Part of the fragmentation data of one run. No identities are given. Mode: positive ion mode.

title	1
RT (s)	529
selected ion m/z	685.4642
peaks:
  mz 685.466 abund 100
  mz 683.449 abund 16
  mz 587.466 abund 5
  mz 313.276 abund 3
  mz 448.282 abund 2
  mz 335.261 abund 2
  mz 333.197 abund 2
  mz 351.212 abund 2
  mz 389.225 abund 2
  mz 391.245 abund 2
$$$$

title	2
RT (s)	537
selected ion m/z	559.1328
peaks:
  mz 559.133 abund 100
  mz 357.068 abund 28
  mz 223.064 abund 14
  mz 301.061 abund 13
  mz 225.059 abund 11
  mz 356.070 abund 8
  mz 224.064 abund 8
  mz 287.006 abund 8
  mz 355.068 abund 7
  mz 299.060 abund 7
  mz 358.070 abund 7
  mz 226.044 abund 6
  mz 300.064 abund 6
  mz 286.011 abund 6
  mz 285.010 abund 4
  mz 227.041 abund 4
  mz 281.048 abund 4
  mz 373.106 abund 3
  mz 283.046 abund 3
  mz 302.058 abund 3
  mz 269.000 abund 2
  mz 288.011 abund 2
$$$$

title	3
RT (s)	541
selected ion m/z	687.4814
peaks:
  mz 687.481 abund 100
  mz 685.464 abund 29
  mz 351.214 abund 9
  mz 684.451 abund 4
  mz 401.268 abund 3
  mz 184.073 abund 3
  mz 407.239 abund 2
  mz 327.227 abund 2
  mz 337.272 abund 2
  mz 402.275 abund 2
  mz 352.216 abund 2
  mz 349.195 abund 1
  mz 408.245 abund 1
  mz 393.259 abund 1
  mz 313.279 abund 1
  mz 328.231 abund 1
  mz 335.221 abund 1
  mz 317.211 abund 1
  mz 333.211 abund 1
  mz 334.207 abund 1
$$$$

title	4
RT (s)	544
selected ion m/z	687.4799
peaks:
  mz 687.480 abund 100
  mz 685.468 abund 30
  mz 684.459 abund 6
  mz 391.248 abund 4
  mz 333.206 abund 3
  mz 335.221 abund 3
  mz 351.212 abund 2
  mz 336.218 abund 2
  mz 392.248 abund 2
  mz 184.066 abund 2
  mz 319.222 abund 1
  mz 587.467 abund 1
  mz 393.263 abund 1
$$$$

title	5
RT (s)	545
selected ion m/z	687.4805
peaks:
  mz 687.483 abund 100
  mz 685.464 abund 32
  mz 335.220 abund 7
  mz 684.450 abund 7
  mz 391.252 abund 5
  mz 184.075 abund 3
  mz 175.151 abund 3
  mz 587.468 abund 2
$$$$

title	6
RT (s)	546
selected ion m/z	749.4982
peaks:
  mz 535.436 abund 100
  mz 615.499 abund 55
  mz 275.201 abund 34
  mz 536.442 abund 32
  mz 575.467 abund 31
  mz 616.503 abund 28
  mz 633.509 abund 21
  mz 341.305 abund 16
  mz 634.511 abund 13
  mz 576.473 abund 12
  mz 349.239 abund 9
  mz 276.203 abund 7
  mz 155.009 abund 7
  mz 269.175 abund 7
  mz 195.140 abund 7
  mz 267.270 abund 7
  mz 257.191 abund 6
  mz 495.406 abund 5
  mz 95.086 abund 5
  mz 537.445 abund 5
  mz 617.504 abund 5
  mz 350.241 abund 5
$$$$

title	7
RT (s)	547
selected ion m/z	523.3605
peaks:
  mz 523.361 abund 100
  mz 521.353 abund 11
$$$$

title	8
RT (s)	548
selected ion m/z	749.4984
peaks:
  mz 535.437 abund 100
  mz 615.499 abund 52
  mz 536.440 abund 37
  mz 275.201 abund 32
  mz 616.500 abund 23
  mz 575.466 abund 23
  mz 633.508 abund 18
  mz 341.305 abund 16
  mz 634.514 abund 12
  mz 155.011 abund 10
  mz 576.469 abund 8
  mz 267.268 abund 8
  mz 349.237 abund 8
  mz 537.444 abund 8
  mz 269.173 abund 8
  mz 276.204 abund 8
  mz 257.191 abund 8
  mz 195.139 abund 7
  mz 421.274 abund 6
  mz 617.505 abund 5
  mz 149.131 abund 5
  mz 495.405 abund 5
$$$$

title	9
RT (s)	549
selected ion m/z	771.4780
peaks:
  mz 184.074 abund 100
  mz 771.479 abund 88
  mz 673.501 abund 86
  mz 335.259 abund 42
  mz 674.505 abund 38
  mz 753.474 abund 14
  mz 261.221 abund 12
  mz 613.485 abund 9
  mz 655.490 abund 9
  mz 675.507 abund 8
  mz 637.484 abund 8
  mz 655.393 abund 7
  mz 259.208 abund 7
  mz 754.551 abund 7
  mz 461.264 abund 7
  mz 333.242 abund 6
  mz 336.260 abund 6
  mz 754.473 abund 6
  mz 443.257 abund 6
  mz 133.101 abund 6
  mz 611.465 abund 6
  mz 337.274 abund 5
$$$$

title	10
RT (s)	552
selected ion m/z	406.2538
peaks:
  mz 406.253 abund 100
  mz 196.111 abund 14
  mz 126.036 abund 9
  mz 184.074 abund 6
  mz 119.089 abund 4
$$$$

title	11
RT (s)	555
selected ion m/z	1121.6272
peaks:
  mz 1121.625 abund 100
  mz 843.403 abund 2
  mz 163.060 abund 2
  mz 336.263 abund 2
  mz 335.258 abund 2
  mz 615.490 abund 1
  mz 261.222 abund 1
  mz 844.402 abund 1
  mz 337.274 abund 1
  mz 614.501 abund 1
  mz 91.040 abund 1
$$$$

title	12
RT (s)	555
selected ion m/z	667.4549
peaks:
  mz 667.457 abund 100
  mz 664.490 abund 23
  mz 665.430 abund 9
  mz 665.477 abund 8
  mz 622.031 abund 8
  mz 411.383 abund 7
  mz 317.211 abund 6
  mz 373.234 abund 4
  mz 665.391 abund 3
  mz 337.272 abund 3
$$$$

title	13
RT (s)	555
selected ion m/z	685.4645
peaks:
  mz 685.464 abund 100
  mz 351.217 abund 8
  mz 683.450 abund 8
  mz 333.204 abund 6
  mz 407.240 abund 4
  mz 682.437 abund 3
  mz 337.279 abund 3
  mz 389.229 abund 2
$$$$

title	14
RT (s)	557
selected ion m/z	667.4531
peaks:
  mz 667.456 abund 100
  mz 664.483 abund 47
  mz 665.485 abund 28
  mz 622.030 abund 13
  mz 665.418 abund 11
  mz 411.380 abund 11
  mz 317.213 abund 8
  mz 275.200 abund 6
  mz 412.386 abund 6
  mz 95.086 abund 6
  mz 389.233 abund 6
  mz 257.190 abund 5
  mz 663.480 abund 5
$$$$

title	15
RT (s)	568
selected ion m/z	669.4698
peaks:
  mz 669.470 abund 100
  mz 667.455 abund 50
  mz 335.218 abund 7
  mz 666.499 abund 5
  mz 391.243 abund 4
  mz 333.211 abund 3
  mz 336.223 abund 3
  mz 373.235 abund 2
  mz 581.381 abund 2
  mz 389.231 abund 2
  mz 317.211 abund 2
  mz 622.031 abund 2
  mz 335.255 abund 2
  mz 598.410 abund 1
  mz 665.486 abund 1
  mz 339.291 abund 1
$$$$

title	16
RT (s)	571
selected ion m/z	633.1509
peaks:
  mz 633.151 abund 100
  mz 357.069 abund 19
  mz 356.069 abund 10
  mz 355.071 abund 10
  mz 223.064 abund 8
  mz 301.062 abund 7
  mz 225.063 abund 7
  mz 299.066 abund 6
  mz 358.066 abund 5
  mz 373.099 abund 5
  mz 224.065 abund 5
  mz 287.009 abund 5
  mz 285.008 abund 4
  mz 361.027 abund 4
  mz 300.061 abund 4
  mz 286.011 abund 3
  mz 360.031 abund 3
  mz 371.102 abund 2
  mz 227.039 abund 2
  mz 431.091 abund 2
  mz 359.025 abund 2
  mz 372.102 abund 2
$$$$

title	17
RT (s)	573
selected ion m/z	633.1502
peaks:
  mz 633.152 abund 100
  mz 357.070 abund 18
  mz 355.066 abund 14
  mz 356.077 abund 13
  mz 225.047 abund 12
  mz 287.010 abund 11
  mz 285.010 abund 10
  mz 299.060 abund 9
  mz 359.030 abund 9
  mz 300.063 abund 8
  mz 223.062 abund 8
  mz 361.028 abund 6
  mz 358.071 abund 6
  mz 631.451 abund 6
  mz 224.066 abund 6
  mz 302.057 abund 5
  mz 301.062 abund 5
  mz 373.098 abund 5
  mz 268.992 abund 4
  mz 286.009 abund 4
  mz 149.045 abund 3
  mz 226.045 abund 3
$$$$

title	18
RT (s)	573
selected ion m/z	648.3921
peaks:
  mz 264.104 abund 100
  mz 263.118 abund 61
  mz 384.147 abund 22
  mz 265.107 abund 16
  mz 339.290 abund 9
  mz 385.149 abund 7
  mz 383.161 abund 6
  mz 645.475 abund 6
  mz 646.476 abund 5
  mz 236.109 abund 4
  mz 107.088 abund 3
  mz 310.113 abund 2
$$$$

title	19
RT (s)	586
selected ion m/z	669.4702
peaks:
  mz 669.468 abund 100
  mz 667.450 abund 21
  mz 335.221 abund 11
  mz 666.499 abund 6
  mz 337.274 abund 5
  mz 333.199 abund 5
  mz 622.025 abund 5
  mz 391.249 abund 4
  mz 573.481 abund 4
  mz 338.282 abund 3
  mz 583.401 abund 3
  mz 389.232 abund 3
$$$$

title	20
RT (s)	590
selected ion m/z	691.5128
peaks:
  mz 691.513 abund 100
  mz 689.511 abund 13
  mz 597.489 abund 10
  mz 351.213 abund 7
  mz 689.466 abund 7
  mz 407.245 abund 4
  mz 573.486 abund 3
  mz 341.305 abund 2
$$$$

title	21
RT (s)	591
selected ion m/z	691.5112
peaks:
  mz 691.512 abund 100
  mz 689.463 abund 16
  mz 351.214 abund 6
  mz 547.460 abund 5
  mz 597.486 abund 4
  mz 688.514 abund 4
  mz 407.238 abund 3
  mz 407.200 abund 2
  mz 598.494 abund 2
$$$$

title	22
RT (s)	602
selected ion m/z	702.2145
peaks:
  mz 355.070 abund 100
  mz 223.065 abund 57
  mz 299.062 abund 55
  mz 359.029 abund 50
  mz 356.071 abund 40
  mz 285.009 abund 32
  mz 371.101 abund 28
  mz 429.089 abund 28
  mz 357.070 abund 22
  mz 225.042 abund 16
  mz 372.100 abund 16
  mz 300.065 abund 14
  mz 360.030 abund 14
  mz 184.073 abund 14
  mz 224.064 abund 13
  mz 281.050 abund 12
  mz 430.090 abund 11
  mz 297.083 abund 11
  mz 167.054 abund 9
  mz 341.018 abund 9
  mz 587.471 abund 9
  mz 361.025 abund 8
$$$$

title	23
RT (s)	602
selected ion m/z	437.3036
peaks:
  mz 173.021 abund 100
  mz 437.308 abund 18
  mz 174.024 abund 13
$$$$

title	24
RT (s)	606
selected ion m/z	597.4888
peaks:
  mz 597.489 abund 100
  mz 121.103 abund 14
  mz 161.133 abund 14
  mz 263.237 abund 12
  mz 119.085 abund 12
  mz 149.135 abund 12
  mz 261.220 abund 11
  mz 123.116 abund 11
  mz 133.099 abund 10
  mz 135.114 abund 10
  mz 93.070 abund 9
  mz 109.101 abund 9
  mz 147.116 abund 8
  mz 163.151 abund 8
  mz 95.078 abund 6
  mz 595.473 abund 6
  mz 79.054 abund 6
  mz 107.091 abund 5
  mz 317.212 abund 5
  mz 81.070 abund 5
  mz 105.068 abund 5
  mz 315.191 abund 5
$$$$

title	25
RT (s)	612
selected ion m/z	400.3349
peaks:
  mz 137.060 abund 100
  mz 177.091 abund 85
  mz 400.334 abund 62
  mz 136.052 abund 40
  mz 138.066 abund 27
  mz 150.069 abund 15
  mz 175.074 abund 8
  mz 191.107 abund 8
  mz 163.078 abund 7
  mz 178.094 abund 7
  mz 161.057 abund 6
  mz 109.103 abund 5
  mz 149.065 abund 5
  mz 192.111 abund 5
  mz 149.102 abund 4
  mz 151.072 abund 4
  mz 159.084 abund 4
  mz 108.057 abund 4
  mz 204.114 abund 4
  mz 123.116 abund 3
  mz 189.088 abund 3
$$$$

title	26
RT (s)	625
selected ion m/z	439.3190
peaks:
  mz 173.021 abund 100
  mz 439.319 abund 14
  mz 174.025 abund 10
  mz 191.031 abund 4
$$$$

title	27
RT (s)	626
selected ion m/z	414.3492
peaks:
  mz 151.075 abund 100
  mz 414.349 abund 23
  mz 150.067 abund 20
  mz 191.106 abund 19
  mz 152.080 abund 13
  mz 153.054 abund 5
  mz 177.092 abund 4
  mz 205.122 abund 3
  mz 123.079 abund 3
  mz 122.072 abund 2
  mz 137.059 abund 2
  mz 192.111 abund 2
  mz 165.092 abund 2
$$$$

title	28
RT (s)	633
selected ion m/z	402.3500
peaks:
  mz 137.060 abund 100
  mz 177.091 abund 83
  mz 402.350 abund 59
  mz 138.067 abund 40
  mz 136.052 abund 35
  mz 150.067 abund 13
  mz 178.095 abund 11
  mz 163.076 abund 10
  mz 191.107 abund 6
  mz 149.061 abund 6
  mz 149.096 abund 5
  mz 151.075 abund 4
  mz 139.070 abund 4
  mz 121.064 abund 4
  mz 109.064 abund 4
  mz 108.055 abund 3
  mz 192.115 abund 3
  mz 135.080 abund 2
$$$$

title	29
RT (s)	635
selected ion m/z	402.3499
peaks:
  mz 137.060 abund 100
  mz 177.091 abund 75
  mz 402.350 abund 50
  mz 138.067 abund 40
  mz 136.052 abund 33
  mz 150.067 abund 16
  mz 178.095 abund 11
  mz 163.076 abund 11
  mz 191.107 abund 7
  mz 149.096 abund 4
  mz 149.060 abund 4
  mz 121.065 abund 4
  mz 151.074 abund 4
  mz 139.070 abund 4
  mz 108.057 abund 4
  mz 192.114 abund 3
  mz 109.064 abund 3
$$$$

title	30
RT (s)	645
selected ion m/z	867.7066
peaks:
  mz 867.706 abund 100
  mz 317.209 abund 10
  mz 611.465 abund 8
  mz 573.491 abund 7
  mz 575.505 abund 4
  mz 612.459 abund 4
  mz 318.212 abund 4
  mz 615.503 abund 4
  mz 551.506 abund 3
  mz 277.214 abund 3
  mz 639.500 abund 3
  mz 574.483 abund 3
  mz 577.520 abund 3
  mz 616.502 abund 3
  mz 613.484 abund 3
  mz 589.477 abund 2
  mz 865.696 abund 2
$$$$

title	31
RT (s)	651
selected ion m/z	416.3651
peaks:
  mz 151.075 abund 100
  mz 416.366 abund 29
  mz 150.068 abund 20
  mz 191.107 abund 19
  mz 152.081 abund 15
  mz 177.091 abund 5
  mz 123.081 abund 3
  mz 164.083 abund 3
  mz 192.112 abund 3
$$$$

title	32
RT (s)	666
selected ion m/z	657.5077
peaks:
  mz 657.505 abund 100
  mz 321.242 abund 11
$$$$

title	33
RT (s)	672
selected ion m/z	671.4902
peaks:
  mz 671.484 abund 100
  mz 317.212 abund 14
  mz 415.248 abund 8
  mz 611.464 abund 7
  mz 612.466 abund 5
$$$$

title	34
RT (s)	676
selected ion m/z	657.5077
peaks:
  mz 657.507 abund 100
  mz 317.205 abund 1
$$$$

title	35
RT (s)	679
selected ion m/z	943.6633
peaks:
  mz 943.665 abund 100
  mz 941.709 abund 27
  mz 649.446 abund 10
  mz 335.221 abund 9
  mz 651.465 abund 7
  mz 650.444 abund 6
  mz 667.450 abund 5
  mz 940.690 abund 5
  mz 611.474 abund 4
  mz 333.210 abund 4
  mz 939.691 abund 4
  mz 317.206 abund 3
  mz 633.452 abund 3
  mz 652.447 abund 3
  mz 612.477 abund 3
$$$$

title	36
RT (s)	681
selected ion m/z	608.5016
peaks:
  mz 608.501 abund 100
  mz 328.262 abund 5
  mz 304.265 abund 3
  mz 306.280 abund 3
  mz 305.260 abund 2
  mz 282.278 abund 2
$$$$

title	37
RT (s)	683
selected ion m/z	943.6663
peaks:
  mz 943.664 abund 100
  mz 333.205 abund 10
  mz 940.691 abund 9
  mz 939.682 abund 8
  mz 941.694 abund 7
  mz 649.445 abund 4
  mz 665.439 abund 3
  mz 334.209 abund 2
  mz 650.448 abund 2
  mz 633.449 abund 2
  mz 666.440 abund 1
  mz 667.440 abund 1
  mz 317.214 abund 1
$$$$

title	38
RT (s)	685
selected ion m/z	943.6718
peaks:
  mz 943.664 abund 100
  mz 940.686 abund 43
  mz 939.685 abund 43
  mz 941.699 abund 32
  mz 333.201 abund 16
  mz 665.461 abund 8
  mz 628.465 abund 5
$$$$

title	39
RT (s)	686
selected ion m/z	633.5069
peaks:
  mz 633.506 abund 100
  mz 321.231 abund 1
$$$$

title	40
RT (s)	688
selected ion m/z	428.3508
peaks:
  mz 428.353 abund 100
  mz 162.057 abund 29
  mz 164.075 abund 7
  mz 367.356 abund 7
  mz 163.067 abund 4
$$$$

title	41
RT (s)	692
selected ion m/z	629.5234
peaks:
  mz 629.524 abund 100
  mz 387.298 abund 25
  mz 388.301 abund 7
  mz 313.278 abund 4
$$$$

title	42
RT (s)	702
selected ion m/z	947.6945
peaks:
  mz 945.682 abund 100
  mz 947.695 abund 64
  mz 333.205 abund 10
  mz 334.205 abund 2
  mz 651.459 abund 2
$$$$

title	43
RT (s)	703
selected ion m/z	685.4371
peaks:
  mz 685.437 abund 100
  mz 609.402 abund 1
$$$$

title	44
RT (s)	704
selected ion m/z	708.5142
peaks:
  mz 607.392 abund 100
  mz 663.455 abund 96
  mz 551.330 abund 95
  mz 495.267 abund 58
  mz 608.395 abund 40
  mz 664.460 abund 38
  mz 552.334 abund 35
  mz 496.270 abund 20
  mz 439.204 abund 11
  mz 665.460 abund 11
  mz 609.395 abund 10
  mz 553.332 abund 6
  mz 708.507 abund 3
  mz 573.496 abund 3
  mz 497.273 abund 2
$$$$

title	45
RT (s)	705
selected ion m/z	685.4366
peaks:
  mz 685.437 abund 100
$$$$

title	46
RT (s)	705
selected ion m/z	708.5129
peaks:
  mz 607.392 abund 100
  mz 663.455 abund 81
  mz 551.330 abund 80
  mz 495.267 abund 60
  mz 664.459 abund 39
  mz 608.395 abund 38
  mz 552.333 abund 37
  mz 496.270 abund 21
  mz 665.464 abund 8
  mz 439.205 abund 8
  mz 609.394 abund 7
  mz 553.332 abund 6
  mz 440.205 abund 3
  mz 497.272 abund 3
  mz 708.514 abund 2
$$$$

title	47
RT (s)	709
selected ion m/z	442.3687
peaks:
  mz 442.369 abund 100
  mz 176.068 abund 17
  mz 177.083 abund 8
$$$$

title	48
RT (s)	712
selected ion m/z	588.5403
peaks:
  mz 306.280 abund 100
  mz 308.297 abund 55
  mz 324.293 abund 20
  mz 309.299 abund 18
  mz 326.308 abund 18
  mz 307.283 abund 15
  mz 585.508 abund 5
  mz 325.297 abund 4
  mz 309.266 abund 4
  mz 327.313 abund 3
$$$$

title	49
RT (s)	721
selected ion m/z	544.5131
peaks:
  mz 121.065 abund 100
  mz 544.509 abund 28
  mz 138.092 abund 28
  mz 139.096 abund 8
$$$$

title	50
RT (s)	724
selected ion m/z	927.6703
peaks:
  mz 927.671 abund 100
  mz 633.449 abund 8
  mz 317.208 abund 7
  mz 649.449 abund 5
  mz 923.695 abund 5
  mz 924.694 abund 4
  mz 925.719 abund 3
  mz 634.455 abund 3
  mz 650.455 abund 3
  mz 318.219 abund 2
  mz 635.459 abund 2
  mz 651.462 abund 1
$$$$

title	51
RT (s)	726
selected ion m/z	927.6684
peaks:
  mz 927.670 abund 100
  mz 633.449 abund 9
  mz 317.208 abund 7
  mz 649.447 abund 6
  mz 924.695 abund 3
  mz 634.448 abund 3
  mz 650.442 abund 2
  mz 923.684 abund 2
  mz 651.455 abund 2
  mz 925.698 abund 1
  mz 318.216 abund 1
  mz 635.463 abund 1
  mz 611.466 abund 1
  mz 613.484 abund 1
  mz 612.471 abund 1
  mz 335.215 abund 1
  mz 277.217 abund 1
  mz 107.086 abund 1
$$$$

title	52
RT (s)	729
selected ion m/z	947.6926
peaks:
  mz 947.698 abund 100
  mz 651.463 abund 6
  mz 333.205 abund 5
  mz 945.682 abund 4
  mz 667.452 abund 4
  mz 945.754 abund 4
$$$$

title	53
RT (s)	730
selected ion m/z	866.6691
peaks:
  mz 866.669 abund 100
  mz 802.544 abund 3
  mz 743.471 abund 3
$$$$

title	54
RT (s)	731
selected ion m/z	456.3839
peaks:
  mz 456.388 abund 100
  mz 190.086 abund 12
  mz 187.037 abund 5
  mz 191.093 abund 4
$$$$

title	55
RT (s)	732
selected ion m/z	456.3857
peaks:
  mz 456.385 abund 100
  mz 190.085 abund 15
  mz 187.036 abund 3
  mz 191.091 abund 3
  mz 453.319 abund 2
$$$$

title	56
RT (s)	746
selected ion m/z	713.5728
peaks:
  mz 713.569 abund 100
  mz 573.490 abund 42
  mz 574.485 abund 13
  mz 304.264 abund 10
  mz 239.235 abund 5
  mz 575.491 abund 3
  mz 282.282 abund 3
  mz 261.222 abund 3
  mz 431.327 abund 2
  mz 619.466 abund 2
$$$$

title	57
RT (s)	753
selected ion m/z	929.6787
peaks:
  mz 929.686 abund 100
  mz 651.462 abund 6
  mz 635.465 abund 5
  mz 926.705 abund 5
  mz 633.453 abund 4
  mz 317.210 abund 3
  mz 634.450 abund 2
  mz 636.458 abund 2
  mz 925.724 abund 2
  mz 927.727 abund 2
  mz 925.683 abund 2
  mz 319.223 abund 2
  mz 649.441 abund 2
  mz 133.102 abund 1
  mz 333.203 abund 1
$$$$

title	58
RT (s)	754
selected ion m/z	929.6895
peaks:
  mz 929.686 abund 100
  mz 635.468 abund 8
  mz 651.464 abund 5
  mz 925.710 abund 4
  mz 633.446 abund 4
  mz 926.710 abund 3
  mz 317.208 abund 3
  mz 319.229 abund 3
  mz 636.474 abund 2
  mz 927.716 abund 2
  mz 652.461 abund 2
  mz 649.448 abund 2
  mz 634.451 abund 1
  mz 318.215 abund 1
  mz 135.118 abund 1
$$$$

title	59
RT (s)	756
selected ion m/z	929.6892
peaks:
  mz 929.686 abund 100
  mz 635.464 abund 8
  mz 317.210 abund 6
  mz 649.444 abund 3
  mz 651.457 abund 3
  mz 636.466 abund 2
  mz 926.703 abund 2
  mz 633.459 abund 2
  mz 925.712 abund 2
  mz 318.210 abund 1
  mz 650.453 abund 1
  mz 319.217 abund 1
  mz 927.701 abund 1
  mz 613.481 abund 1
  mz 333.208 abund 1
$$$$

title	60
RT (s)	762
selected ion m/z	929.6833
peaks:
  mz 929.685 abund 100
  mz 925.700 abund 13
  mz 926.723 abund 11
  mz 333.206 abund 10
  mz 335.223 abund 5
  mz 927.716 abund 5
  mz 651.466 abund 4
  mz 649.442 abund 4
  mz 652.465 abund 3
  mz 927.641 abund 2
  mz 653.461 abund 2
  mz 334.209 abund 2
  mz 925.612 abund 2
  mz 597.502 abund 2
  mz 650.449 abund 2
$$$$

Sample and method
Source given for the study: food metagenome
Instrument: maXis
Study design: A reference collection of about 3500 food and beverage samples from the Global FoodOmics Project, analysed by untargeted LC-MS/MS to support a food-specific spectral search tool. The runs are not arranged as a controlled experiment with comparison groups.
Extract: ethanol
Method: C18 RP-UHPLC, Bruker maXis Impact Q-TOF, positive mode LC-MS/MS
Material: food and beverage
Dataset: Global Foodomics dataset 3500
